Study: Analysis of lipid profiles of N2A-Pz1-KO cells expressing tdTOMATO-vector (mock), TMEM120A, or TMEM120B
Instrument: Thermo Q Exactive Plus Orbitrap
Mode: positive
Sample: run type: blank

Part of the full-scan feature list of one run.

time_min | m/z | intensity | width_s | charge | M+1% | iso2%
9.53 | 337.234 | 3.2e4 | 39 | - | - | -
9.53 | 848.629 | 2.6e4 | 8 | 1 | 63 | -
9.53 | 363.229 | 2.6e4 | 19 | - | - | -
9.53 | 727.323 | 2.5e4 | 8 | - | - | -
9.53 | 328.284 | 2.1e4 | 35 | - | - | -
9.53 | 326.305 | 1.6e4 | 17 | - | - | -
9.54 | 412.248 | 4.8e4 | 13 | 1 | 28 | -
9.54 | 331.190 | 4.7e4 | 12 | - | - | -
9.54 | 354.336 | 4.2e4 | 20 | - | - | -
9.54 | 510.400 | 1.9e4 | 9 | - | - | -
9.54 | 317.288 | 1.9e4 | 25 | - | - | -
9.54 | 391.341 | 1.8e4 | 15 | - | - | -
9.54 | 384.310 | 1.7e4 | 48 | - | - | -
9.54 | 428.373 | 1.7e4 | 31 | - | - | -
9.54 | 325.292 | 1.6e4 | 7 | - | - | -
9.54 | 400.342 | 1.5e4 | 42 | - | - | -
9.54 | 365.236 | 1.4e4 | 4 | - | - | -
9.55 | 322.243 | 2.9e4 | 35 | - | - | -
9.55 | 432.310 | 2.3e4 | 15 | - | - | -
9.55 | 367.281 | 2.2e4 | 19 | - | - | -
9.55 | 670.380 | 1.4e4 | 18 | - | - | -
9.56 | 385.219 | 2.9e4 | 11 | - | - | -
9.56 | 805.607 | 1.8e4 | 8 | - | - | -
9.56 | 315.231 | 1.5e4 | 6 | - | - | -
9.57 | 594.431 | 2.2e4 | 5 | - | - | -
9.57 | 411.227 | 1.7e4 | 9 | - | - | -
9.57 | 334.303 | 1.4e4 | 12 | - | - | -
9.58 | 307.263 | 3.4e4 | 29 | - | - | -
9.58 | 456.331 | 1.5e4 | 17 | - | - | -
9.58 | 596.944 | 1.5e4 | 18 | - | - | -
9.59 | 320.287 | 3.9e4 | 11 | - | - | -
9.59 | 572.418 | 1.9e4 | 11 | - | - | -
9.59 | 606.439 | 1.4e4 | 3 | - | - | -
9.60 | 364.342 | 3.9e4 | 16 | - | - | -
9.60 | 592.372 | 1.6e4 | 11 | - | - | -
9.60 | 380.352 | 1.4e4 | 4 | - | - | -
9.61 | 804.603 | 2.8e4 | 12 | - | - | -
9.61 | 460.134 | 1.6e4 | 12 | - | - | -
9.61 | 312.289 | 1.6e4 | 11 | - | - | -
9.61 | 434.420 | 1.6e4 | 27 | - | - | -
